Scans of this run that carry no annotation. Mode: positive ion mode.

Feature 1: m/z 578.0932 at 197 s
(80.0496 23)
(87.0394 27)
(89.0544 70)
(102.0639 40)
(124.0780 32)
(133.0845 100)
(144.0697 13)
(146.0916 43)
(155.0967 39)
(166.0911 11)
(168.1045 27)
(177.1090 86)
(188.1034 12)
(199.1228 27)
(219.1165 10)
(221.1378 40)
(265.1449 19)
(337.1005 23)
(338.1094 12)
(365.1350 36)
(366.1431 17)
(575.3223 20)

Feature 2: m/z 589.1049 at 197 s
(80.0491 12)
(87.0375 15)
(89.0538 70)
(102.0631 24)
(117.0855 21)
(124.0785 45)
(133.0826 86)
(134.0853 13)
(144.0743 21)
(146.0927 40)
(155.0966 27)
(166.0914 13)
(168.1042 36)
(177.1108 100)
(199.1205 12)
(207.7864 17)
(212.1282 12)
(221.1364 29)
(232.1280 12)
(235.7903 12)
(265.1657 13)
(587.2888 12)

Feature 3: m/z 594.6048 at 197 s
(89.0549 100)
(102.0633 36)
(131.0698 19)
(133.0839 62)
(144.0739 54)
(146.0915 31)
(155.0980 22)
(175.0958 27)
(177.1121 69)
(181.0494 19)
(189.1074 18)
(190.1211 19)
(191.0709 21)
(210.1150 37)
(232.1328 27)
(301.8437 21)
(337.1062 24)
(365.1338 54)
(367.1988 19)
(417.1519 17)
(591.3112 58)
(592.3087 38)

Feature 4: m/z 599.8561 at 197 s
(80.0486 19)
(87.0409 17)
(89.0544 73)
(102.0632 56)
(124.0761 29)
(133.0833 100)
(144.0751 16)
(146.0878 14)
(155.0963 51)
(166.0872 21)
(168.1038 27)
(175.0912 13)
(177.1095 78)
(184.0711 13)
(188.1015 17)
(199.1204 55)
(210.1163 22)
(221.1338 47)
(283.1739 13)
(597.3242 32)
(597.3609 47)
(598.3550 18)

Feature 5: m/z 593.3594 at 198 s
(87.0379 28)
(89.0512 33)
(102.0604 14)
(117.0922 15)
(124.0763 44)
(133.0828 37)
(137.0591 24)
(155.0981 15)
(166.0860 20)
(177.1072 48)
(179.0690 16)
(188.0981 30)
(221.1396 21)
(347.1688 15)
(351.1392 19)
(351.1848 23)
(365.1388 28)
(366.1403 23)
(479.2567 15)
(590.3135 25)
(591.3168 100)
(591.5770 14)

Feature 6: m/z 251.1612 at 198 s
(83.0474 2)
(93.0667 2)
(99.0722 2)
(123.1360 2)
(143.0609 2)
(149.1240 2)
(151.1065 2)
(167.0398 2)
(173.1268 2)
(175.0715 3)
(207.0929 2)
(207.1797 2)
(208.1027 2)
(209.1171 2)
(214.0989 2)
(221.0435 5)
(223.0765 2)
(229.1031 3)
(233.1549 4)
(236.1393 2)
(245.0699 4)
(251.1601 100)

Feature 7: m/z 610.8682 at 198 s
(80.0509 23)
(87.0364 13)
(89.0550 67)
(102.0632 37)
(117.0884 13)
(124.0766 51)
(133.0827 100)
(146.0916 34)
(155.0971 11)
(166.0905 19)
(168.1041 20)
(177.1105 69)
(199.1259 41)
(221.1356 23)
(233.0772 12)
(265.1689 13)
(267.1579 14)
(323.0919 17)
(355.1163 21)
(417.1509 13)
(608.3287 20)
(609.3188 57)

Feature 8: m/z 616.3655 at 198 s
(89.0552 94)
(102.0655 30)
(118.0815 23)
(124.0764 27)
(133.0838 98)
(144.0723 26)
(149.0583 30)
(151.0372 30)
(166.0864 100)
(168.1065 55)
(177.1137 81)
(178.1128 24)
(181.0441 29)
(188.1035 40)
(199.1229 28)
(221.1436 28)
(232.1308 25)
(239.1461 33)
(417.1580 37)
(540.0045 31)
(613.3555 59)
(614.3563 27)

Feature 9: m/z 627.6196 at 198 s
(89.0560 86)
(117.0863 19)
(124.0753 39)
(133.0820 100)
(144.0773 56)
(146.0906 35)
(166.0864 28)
(168.1035 24)
(177.1096 35)
(178.1068 17)
(193.1217 16)
(199.1245 16)
(209.0798 20)
(210.1137 19)
(219.1148 16)
(221.1366 41)
(267.1713 17)
(286.1894 14)
(440.2579 15)
(624.0427 58)
(625.0456 26)
(625.3223 30)

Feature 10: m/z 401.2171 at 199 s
(89.0542 21)
(125.0930 14)
(131.0808 8)
(149.0577 42)
(157.0836 7)
(174.0521 7)
(175.0977 11)
(189.1063 9)
(193.0834 10)
(213.1094 13)
(233.1080 7)
(263.1112 11)
(293.1001 22)
(293.2101 7)
(327.1782 7)
(327.2336 7)
(347.2113 8)
(383.2083 6)
(383.2439 16)
(399.1951 10)
(399.2826 8)
(401.2205 100)

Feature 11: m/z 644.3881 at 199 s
(89.0543 70)
(102.0630 24)
(124.0770 45)
(133.0824 100)
(135.0784 21)
(144.0722 20)
(146.0881 21)
(155.0966 32)
(166.0878 37)
(168.1045 21)
(177.1144 15)
(188.0983 13)
(190.1162 17)
(203.1249 14)
(212.1330 12)
(221.1434 14)
(287.1811 17)
(295.1668 13)
(315.1894 13)
(337.1086 21)
(417.1567 25)
(457.1792 12)

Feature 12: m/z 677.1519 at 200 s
(87.0381 19)
(89.0550 72)
(102.0646 17)
(133.0845 51)
(146.0927 21)
(155.0962 47)
(166.0863 16)
(168.1053 37)
(177.1055 32)
(188.1010 35)
(190.1165 20)
(199.1265 26)
(212.1319 14)
(215.1342 15)
(221.1373 40)
(243.1464 18)
(335.1731 14)
(337.1036 24)
(338.1049 17)
(365.1378 100)
(472.3200 16)
(675.3661 15)

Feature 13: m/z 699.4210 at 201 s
(80.0467 13)
(89.0550 45)
(111.0712 11)
(133.0821 100)
(144.0755 21)
(146.0916 23)
(149.0945 19)
(155.0959 24)
(177.1128 46)
(188.1023 13)
(203.1183 12)
(221.1376 27)
(243.1505 20)
(251.1448 12)
(325.1989 13)
(349.2061 20)
(389.2061 11)
(457.1699 13)
(696.3973 11)
(696.4673 11)
(697.3906 20)
(697.9033 15)

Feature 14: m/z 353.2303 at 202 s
(109.0739 2)
(136.0429 2)
(149.0883 2)
(181.1072 2)
(195.1079 3)
(207.1004 2)
(209.1172 2)
(210.1216 2)
(213.1592 2)
(221.1138 2)
(233.0970 2)
(240.0879 2)
(248.1800 2)
(250.0929 2)
(293.1684 3)
(310.1133 2)
(333.2071 2)
(335.2076 2)
(336.1841 2)
(351.1344 2)
(351.2219 12)
(353.2288 100)

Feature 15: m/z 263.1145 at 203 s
(261.1091 100)
(263.1132 35)

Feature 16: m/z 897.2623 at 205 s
(80.0499 7)
(87.0402 10)
(89.0547 22)
(113.0534 7)
(117.0865 17)
(133.0840 31)
(168.1060 8)
(177.1111 29)
(188.1019 8)
(199.1235 8)
(201.1116 9)
(221.1373 18)
(243.1506 13)
(245.1370 20)
(265.1637 15)
(309.1958 9)
(325.6746 8)
(331.1974 9)
(635.4014 8)
(895.0208 10)
(895.7616 9)
(897.2588 100)

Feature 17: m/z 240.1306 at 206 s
(105.0293 20)
(117.0870 13)
(163.0730 100)
(164.0767 8)

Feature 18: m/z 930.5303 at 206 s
(89.0547 12)
(117.0875 11)
(133.0818 33)
(155.0993 14)
(177.1073 23)
(211.1218 11)
(233.0676 10)
(265.1630 23)
(297.1837 11)
(333.2036 13)
(343.1993 16)
(455.2231 23)
(471.1919 16)
(495.3107 11)
(849.6620 11)
(872.3606 10)
(888.1946 12)
(927.4908 11)
(927.7795 11)
(928.3249 11)
(928.7881 20)
(930.5318 100)

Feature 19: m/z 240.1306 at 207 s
(105.0290 22)
(117.0875 11)
(163.0730 100)
(164.0765 6)

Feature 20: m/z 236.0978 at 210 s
(95.0817 7)
(97.0971 16)
(105.0276 27)
(107.0840 7)
(121.0624 7)
(125.0833 8)
(133.0918 7)
(139.0668 7)
(163.0727 100)
(164.0676 6)
(170.9966 7)
(173.0829 7)
(175.1134 16)
(179.8689 7)
(203.0640 7)
(207.0672 14)
(215.0202 6)
(216.0511 7)
(216.0902 16)
(219.1698 7)
(229.0522 7)
(236.0967 22)

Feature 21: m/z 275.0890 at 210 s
(109.0617 5)
(120.0428 5)
(140.0713 5)
(149.0945 9)
(157.0851 4)
(179.0062 5)
(218.0848 6)
(222.0687 6)
(224.1032 5)
(233.0885 8)
(235.1714 5)
(247.2085 4)
(256.1847 8)
(259.1300 5)
(259.1591 4)
(261.1209 9)
(264.1337 5)
(264.1506 8)
(267.1119 5)
(275.0904 100)

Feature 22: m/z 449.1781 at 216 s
(133.0613 21)
(139.1092 6)
(173.1297 3)
(189.1118 5)
(191.1021 3)
(207.1366 3)
(227.1250 7)
(241.1413 9)
(245.1412 8)
(249.1489 3)
(259.1555 5)
(279.1273 3)
(289.1495 3)
(389.2254 3)
(411.2408 4)
(429.1895 3)
(429.2523 11)
(430.2458 3)
(433.2560 3)
(447.2341 25)
(447.2725 12)
(449.1770 100)

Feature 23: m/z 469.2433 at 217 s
(127.0711 5)
(183.0986 5)
(193.1248 5)
(209.1077 5)
(226.1176 5)
(227.1230 7)
(233.1035 4)
(247.1325 5)
(261.1072 17)
(309.1667 5)
(311.0792 4)
(315.1790 4)
(319.1169 5)
(335.1835 5)
(337.2451 4)
(431.2376 5)
(436.1763 4)
(466.2457 6)
(466.2899 7)
(467.2597 15)
(467.3000 8)
(469.2405 100)

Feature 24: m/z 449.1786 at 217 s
(125.0943 3)
(133.0601 4)
(139.1100 2)
(163.1154 2)
(171.0990 3)
(189.1143 2)
(191.1041 2)
(193.1156 2)
(203.1248 5)
(227.1219 4)
(241.1416 6)
(242.1472 2)
(245.1363 5)
(259.1531 6)
(297.1360 2)
(333.0923 10)
(351.2080 3)
(411.2310 3)
(429.2481 10)
(447.2036 3)
(447.2461 12)
(449.1786 100)

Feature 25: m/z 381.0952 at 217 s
(75.0389 4)
(81.0668 4)
(131.0877 4)
(147.1163 4)
(149.1275 4)
(150.1373 4)
(161.9855 4)
(203.1515 7)
(216.0675 4)
(223.0900 3)
(227.1347 7)
(233.0759 37)
(250.1555 4)
(256.9974 4)
(267.1291 4)
(274.1477 4)
(277.1195 4)
(277.1455 6)
(295.1634 4)
(379.1668 8)
(379.2139 12)
(381.0943 100)

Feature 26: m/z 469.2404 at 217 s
(125.0946 7)
(153.0807 4)
(165.0967 4)
(170.0872 4)
(173.1302 8)
(183.0993 5)
(195.0547 4)
(195.0977 4)
(206.0879 4)
(207.0939 4)
(240.1202 4)
(261.1096 14)
(268.1522 4)
(277.1363 4)
(289.1325 7)
(292.2210 4)
(369.2499 4)
(451.3383 4)
(466.2462 12)
(467.2309 12)
(467.2608 24)
(469.2418 100)

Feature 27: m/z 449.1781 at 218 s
(133.0608 3)
(139.1102 1)
(149.0545 2)
(169.1183 1)
(171.0964 2)
(191.0644 2)
(193.1162 1)
(213.1114 1)
(227.1193 2)
(241.1432 2)
(245.1353 2)
(259.1534 2)
(333.0970 4)
(334.0976 1)
(351.2213 2)
(391.2036 1)
(411.2375 1)
(411.2573 1)
(429.2519 6)
(447.2286 7)
(447.2682 2)
(449.1780 100)

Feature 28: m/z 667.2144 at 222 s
(119.0786 4)
(335.2247 5)
(337.1053 47)
(337.1977 4)
(338.1088 16)
(353.1001 100)
(354.1055 22)
(609.2543 5)
(664.3673 4)
(664.4093 5)
(665.3563 21)
(665.4402 5)

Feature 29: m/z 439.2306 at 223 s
(106.0650 5)
(137.0540 6)
(205.1216 6)
(233.0715 7)
(283.1502 6)
(285.0286 5)
(294.1133 8)
(307.1208 8)
(315.1418 5)
(317.1247 5)
(332.1700 6)
(345.1789 5)
(379.2145 6)
(389.2237 5)
(405.2701 6)
(409.2131 6)
(419.2532 9)
(436.2724 11)
(437.1612 6)
(437.2121 10)
(437.2498 33)
(439.2275 100)

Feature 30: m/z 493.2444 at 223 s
(143.1029 3)
(157.0999 2)
(167.0699 2)
(223.0919 2)
(226.0955 2)
(249.1055 2)
(265.1483 2)
(388.1894 2)
(413.2607 2)
(439.1832 2)
(443.2763 2)
(454.6503 2)
(455.2767 2)
(459.3088 2)
(475.2321 2)
(475.2914 2)
(478.3273 2)
(490.2942 2)
(490.3198 2)
(491.2073 2)
(491.2660 16)
(493.2418 100)

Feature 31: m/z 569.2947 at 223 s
(155.1057 3)
(169.0921 4)
(183.0999 8)
(203.1021 6)
(207.1349 4)
(209.1495 6)
(223.1306 5)
(227.1254 7)
(231.7685 4)
(235.1202 4)
(249.1243 8)
(261.1052 4)
(357.2574 3)
(367.9105 4)
(381.1227 4)
(381.1869 5)
(469.2488 4)
(537.3452 3)
(566.3752 30)
(567.2261 4)
(567.3098 26)
(569.2897 100)

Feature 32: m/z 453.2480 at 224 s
(95.0799 6)
(121.0585 5)
(123.0750 4)
(125.0562 4)
(179.1376 5)
(183.1046 4)
(202.1251 3)
(223.1310 4)
(227.1285 4)
(243.1090 3)
(245.1554 4)
(245.1758 3)
(281.1109 4)
(285.0226 3)
(315.0459 4)
(362.1394 3)
(412.1899 5)
(437.2564 4)
(450.2150 3)
(451.2287 13)
(451.2707 47)
(453.2453 100)

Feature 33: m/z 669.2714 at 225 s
(133.0833 2)
(227.1407 2)
(295.1806 2)
(337.1040 28)
(337.1948 4)
(338.1091 6)
(353.0983 27)
(353.1887 2)
(353.2278 1)
(354.1072 7)
(365.1430 2)
(549.2289 4)
(550.2427 2)
(609.2500 13)
(610.2520 6)
(611.2663 2)
(665.3688 2)
(666.3723 3)
(666.4398 2)
(667.3372 6)
(667.4218 2)
(669.2728 100)

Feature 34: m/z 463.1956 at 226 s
(139.1121 3)
(150.1096 3)
(179.1070 3)
(221.0869 3)
(233.0761 3)
(239.1135 3)
(245.1320 2)
(246.1205 2)
(260.0860 3)
(273.1819 4)
(286.1331 3)
(347.1101 8)
(357.1886 3)
(365.1678 2)
(369.1963 3)
(392.2585 4)
(396.3364 3)
(405.2223 3)
(425.2548 5)
(443.2583 3)
(461.2528 18)
(463.1925 100)

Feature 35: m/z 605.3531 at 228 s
(135.0455 22)
(171.1010 23)
(227.1293 56)
(228.1417 25)
(291.1169 44)
(335.1772 28)
(337.1083 45)
(365.1346 49)
(366.1402 50)
(369.2248 29)
(399.2338 30)
(413.2161 46)
(417.2444 29)
(445.2491 41)
(489.2078 24)
(533.2766 22)
(569.2972 29)
(585.3086 23)
(587.3492 24)
(603.3054 44)
(603.3536 91)
(603.3876 100)

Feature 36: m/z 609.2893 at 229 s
(146.0902 4)
(211.0947 6)
(246.1486 4)
(323.1837 4)
(338.1094 5)
(349.2070 4)
(351.2077 4)
(363.1963 5)
(365.1370 8)
(365.1964 5)
(367.1458 5)
(393.1842 6)
(421.1684 5)
(423.1986 7)
(539.2908 7)
(549.2307 6)
(605.0365 5)
(606.3409 8)
(606.3958 5)
(606.4247 8)
(607.3365 25)
(609.2894 100)

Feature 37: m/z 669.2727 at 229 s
(143.1056 5)
(153.0850 5)
(168.0534 5)
(209.1261 5)
(313.1746 5)
(337.1064 12)
(351.2111 8)
(353.0981 5)
(371.2052 5)
(373.2140 6)
(381.2040 5)
(413.9232 5)
(433.2687 5)
(489.2043 10)
(549.2250 16)
(609.2416 23)
(610.2544 10)
(666.3469 6)
(666.4504 5)
(667.2715 11)
(667.3596 23)
(669.2742 100)

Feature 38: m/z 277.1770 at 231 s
(79.0417 3)
(95.0830 3)
(105.0673 3)
(113.0642 3)
(119.0818 3)
(121.0967 4)
(127.1092 9)
(133.0644 6)
(133.0990 3)
(179.1464 3)
(181.1286 3)
(195.1387 3)
(206.0465 3)
(207.0977 4)
(231.0395 3)
(231.1750 3)
(233.2351 5)
(242.0924 3)
(255.1476 4)
(257.2010 3)
(260.1633 3)
(277.1762 100)

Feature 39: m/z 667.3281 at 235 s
(184.0698 10)
(265.1713 16)
(269.1191 9)
(321.1954 10)
(335.2191 9)
(337.1048 32)
(337.2175 12)
(337.2444 14)
(347.1931 9)
(349.1562 14)
(351.2163 32)
(362.2007 10)
(372.6901 10)
(373.2159 13)
(647.3871 9)
(648.3890 14)
(664.3023 12)
(664.3734 14)
(664.4118 13)
(665.3490 35)
(665.4184 42)
(667.3357 100)

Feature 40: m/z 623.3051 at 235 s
(289.9445 5)
(331.9521 7)
(351.9603 5)
(393.9756 5)
(415.9709 6)
(455.9862 5)
(475.9940 7)
(477.9884 8)
(540.0077 33)
(558.0143 13)
(620.3962 5)
(621.3236 7)
(621.4172 24)
(623.3036 100)

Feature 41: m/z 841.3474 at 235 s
(169.0977 2)
(191.1354 2)
(239.1427 1)
(279.1757 3)
(339.2009 1)
(361.2006 1)
(429.1547 1)
(437.2677 2)
(575.3155 2)
(624.3504 1)
(661.2961 3)
(680.9294 1)
(721.3019 6)
(722.3015 3)
(781.3261 19)
(782.3313 3)
(783.3380 2)
(837.4724 2)
(838.4481 1)
(839.4010 2)
(839.4540 3)
(841.3470 100)

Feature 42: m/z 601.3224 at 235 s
(175.1316 8)
(183.0995 9)
(189.1112 8)
(213.1086 5)
(227.1261 10)
(337.1056 6)
(365.1319 16)
(379.2136 5)
(395.2115 8)
(397.2233 9)
(410.2220 5)
(413.2201 17)
(415.2352 5)
(439.2459 5)
(565.3003 7)
(567.3275 6)
(583.3130 38)
(584.3129 10)
(597.3265 14)
(598.3293 100)
(599.3319 37)
(601.3311 7)

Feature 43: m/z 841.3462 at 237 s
(261.1646 2)
(275.1605 1)
(279.1719 2)
(335.1855 1)
(339.1970 2)
(529.2878 1)
(601.2669 1)
(612.4584 1)
(661.2903 5)
(721.3010 7)
(781.3224 18)
(782.3270 5)
(783.3308 2)
(837.4531 2)
(837.4930 2)
(838.4169 2)
(838.4637 1)
(838.5262 1)
(839.3393 2)
(839.4187 1)
(839.4665 2)
(841.3469 100)

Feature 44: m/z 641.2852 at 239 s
(169.0825 3)
(213.1143 5)
(227.0510 4)
(227.1245 17)
(245.0715 4)
(351.2132 3)
(365.1381 4)
(383.2096 3)
(397.2599 4)
(401.2213 6)
(453.1811 44)
(454.1625 4)
(454.1855 7)
(469.2534 4)
(471.1879 8)
(472.2058 4)
(623.4161 4)
(637.3368 3)
(638.3998 5)
(639.3249 13)
(639.3545 14)
(641.2861 100)

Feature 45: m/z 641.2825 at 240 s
(125.1034 6)
(179.1151 6)
(189.1051 9)
(209.0487 10)
(211.0930 6)
(227.1293 10)
(261.1884 5)
(267.1607 5)
(309.1646 6)
(397.2213 5)
(453.1844 28)
(471.1890 7)
(510.2569 6)
(587.3646 5)
(621.3635 6)
(624.3441 5)
(638.3169 11)
(638.3879 7)
(638.4393 5)
(639.3352 22)
(639.3688 20)
(641.2831 100)

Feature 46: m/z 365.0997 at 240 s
(152.9955 4)
(153.9957 3)
(155.1272 3)
(161.0930 3)
(180.9881 20)
(181.0143 4)
(198.9975 3)
(199.0897 3)
(211.0948 7)
(219.1075 3)
(223.1487 3)
(233.0636 2)
(237.0509 4)
(247.0408 3)
(249.1457 3)
(251.0440 3)
(269.0706 3)
(290.0849 3)
(307.0969 3)
(352.1189 3)
(363.2145 9)
(365.1024 100)

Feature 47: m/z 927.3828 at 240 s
(247.1484 1)
(305.1940 1)
(317.2859 1)
(365.2092 2)
(461.2936 1)
(567.2535 1)
(627.2753 1)
(687.2938 1)
(747.3520 1)
(807.3418 4)
(808.3364 1)
(867.3632 7)
(868.3611 5)
(869.3555 1)
(870.3535 1)
(921.9643 1)
(923.4359 1)
(923.4869 1)
(924.5579 1)
(925.3497 1)
(925.5073 2)
(927.3820 100)

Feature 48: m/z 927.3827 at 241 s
(167.0864 1)
(169.1007 1)
(179.0858 1)
(247.1483 1)
(305.1930 1)
(306.1898 1)
(316.2920 1)
(365.2102 1)
(437.1950 2)
(453.1686 1)
(509.3037 1)
(567.2537 1)
(688.3064 1)
(747.3271 1)
(807.3372 5)
(867.3596 21)
(868.3596 6)
(869.3672 4)
(923.4744 1)
(924.3723 1)
(925.5244 1)
(927.3813 100)

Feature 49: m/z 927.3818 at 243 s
(193.1129 1)
(279.1241 1)
(302.0682 1)
(391.2096 1)
(567.2545 1)
(609.2393 1)
(617.2946 1)
(627.2794 1)
(687.3000 3)
(692.4186 1)
(709.2644 1)
(737.0952 1)
(747.3307 3)
(807.3406 5)
(808.3423 3)
(867.3605 17)
(868.3627 3)
(869.3633 2)
(923.4833 3)
(925.4084 1)
(925.4821 4)
(927.3800 100)

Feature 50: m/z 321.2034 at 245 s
(126.0950 5)
(133.0829 6)
(145.9955 6)
(155.1084 4)
(165.0899 4)
(166.1278 5)
(179.1053 4)
(183.0241 4)
(202.0585 5)
(203.1131 4)
(213.1109 5)
(219.1354 4)
(221.1860 8)
(225.1278 4)
(235.1697 5)
(251.0963 5)
(259.1753 13)
(281.1223 4)
(295.0911 6)
(301.2118 5)
(319.1954 12)
(321.2043 100)

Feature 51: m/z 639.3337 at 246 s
(123.0436 4)
(227.1266 5)
(249.1585 5)
(293.2108 3)
(304.8494 3)
(321.1074 11)
(323.2081 4)
(324.1589 4)
(335.2169 10)
(336.2095 3)
(337.1042 10)
(377.2273 3)
(382.1417 3)
(396.2086 3)
(437.2211 4)
(479.2131 4)
(636.3381 4)
(636.3896 6)
(636.4430 6)
(637.3167 20)
(637.4043 7)
(639.3350 100)

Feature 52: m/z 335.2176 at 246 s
(107.0306 2)
(149.0576 6)
(167.1076 2)
(168.0710 2)
(184.0710 2)
(184.1417 2)
(191.1048 2)
(195.1007 6)
(203.1092 3)
(204.0684 2)
(208.1481 2)
(213.1077 2)
(215.0290 2)
(231.1187 3)
(235.0845 2)
(247.2024 3)
(275.0879 2)
(291.1969 2)
(302.7108 2)
(317.1855 2)
(333.2108 4)
(335.2189 100)

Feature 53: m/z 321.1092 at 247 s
(79.0474 5)
(109.0615 4)
(137.1182 7)
(139.1218 6)
(177.9640 5)
(183.0810 4)
(187.0452 6)
(191.1431 6)
(199.1427 5)
(205.1248 5)
(226.0891 6)
(231.0779 4)
(243.2102 6)
(246.0285 4)
(257.1833 5)
(259.0865 5)
(259.1547 4)
(261.2248 4)
(274.2791 6)
(298.1031 6)
(319.1374 5)
(321.1068 100)

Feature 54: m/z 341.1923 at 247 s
(95.0791 6)
(105.0295 9)
(123.0413 6)
(161.0914 6)
(163.0726 41)
(163.1014 6)
(165.1210 8)
(174.1263 9)
(209.1153 6)
(227.0550 7)
(231.0851 6)
(259.0873 6)
(269.0540 6)
(269.1353 11)
(294.1707 6)
(322.2427 9)
(323.1939 7)
(325.2065 9)
(339.1164 15)
(339.2231 11)
(339.2554 61)
(341.1923 100)

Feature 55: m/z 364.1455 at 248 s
(137.0575 34)
(143.0726 34)
(145.0967 42)
(164.0792 36)
(164.1092 32)
(177.1292 32)
(179.0648 29)
(189.1225 32)
(191.1465 34)
(195.1122 38)
(204.0868 30)
(211.0945 32)
(253.0217 44)
(298.0753 29)
(304.2389 29)
(319.1613 44)
(322.6834 30)
(341.1283 100)
(344.2554 62)
(355.6878 38)
(362.1911 37)
(362.2377 48)

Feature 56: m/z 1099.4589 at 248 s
(207.1202 2)
(235.1708 2)
(296.1749 2)
(332.1569 2)
(361.2324 2)
(395.2145 2)
(478.2766 2)
(539.2869 2)
(551.3471 2)
(559.2711 2)
(622.0319 2)
(799.3468 2)
(829.4680 2)
(838.4510 2)
(859.3806 3)
(919.3994 2)
(979.4439 2)
(1013.8860 2)
(1039.4524 7)
(1040.4332 5)
(1097.5568 2)
(1099.4554 100)

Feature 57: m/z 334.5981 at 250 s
(105.0295 23)
(149.0569 100)
(150.0606 37)
(151.0645 5)
(178.9991 6)
(197.0108 9)
(215.0216 8)
(267.0527 7)
(285.0639 6)

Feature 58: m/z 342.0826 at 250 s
(105.0290 69)
(149.0569 100)
(150.0579 8)
(163.0730 15)
(182.9702 7)
(238.9963 19)
(240.0050 5)
(265.0148 15)
(267.0165 6)
(283.0257 77)
(284.0276 13)
(285.0302 6)
(340.1089 7)
(342.0852 15)

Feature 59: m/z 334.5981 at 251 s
(105.0286 25)
(149.0568 100)
(150.0601 32)
(151.0605 5)
(160.9879 4)
(178.9995 6)
(197.0104 7)
(215.0230 9)
(267.0529 8)
(285.0625 5)

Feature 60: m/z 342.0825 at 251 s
(105.0286 75)
(106.0318 6)
(149.0569 100)
(150.0600 12)
(163.0733 11)
(182.9702 6)
(212.9847 8)
(238.9962 8)
(265.0141 14)
(281.0321 5)
(283.0258 88)
(284.0277 15)
(285.0262 11)
(342.0811 6)

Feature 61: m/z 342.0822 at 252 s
(105.0288 66)
(106.0329 7)
(149.0569 100)
(150.0590 11)
(163.0735 18)
(196.9507 5)
(212.9832 11)
(238.9986 16)
(265.0138 14)
(281.0298 10)
(282.0385 5)
(283.0265 96)
(284.0286 19)
(285.0289 12)
(340.1124 13)
(342.0829 11)

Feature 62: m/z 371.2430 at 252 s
(97.0533 2)
(97.0961 3)
(105.0293 2)
(107.0774 2)
(109.0961 3)
(125.0931 10)
(126.0954 2)
(127.1093 8)
(135.0773 2)
(143.1059 3)
(149.0587 18)
(171.0987 11)
(178.9927 2)
(189.0839 2)
(189.1124 14)
(197.0718 2)
(227.1241 6)
(245.0786 2)
(319.1026 2)
(369.1661 2)
(369.2681 2)
(371.2441 100)

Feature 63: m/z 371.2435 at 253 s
(99.0420 7)
(107.0808 6)
(108.0970 5)
(112.0894 9)
(125.0970 19)
(127.1082 18)
(149.0566 23)
(150.0719 5)
(153.0878 5)
(154.0891 5)
(171.1057 8)
(189.1131 32)
(209.1167 5)
(216.0246 6)
(218.1496 6)
(257.0986 10)
(325.6699 6)
(341.1699 5)
(353.6920 6)
(369.2211 15)
(369.2651 12)
(371.2448 100)

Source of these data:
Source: Homo sapiens
Acquired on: maXis
Material: skin
Clinical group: healthy
Title: DrugMetabolism
Accession: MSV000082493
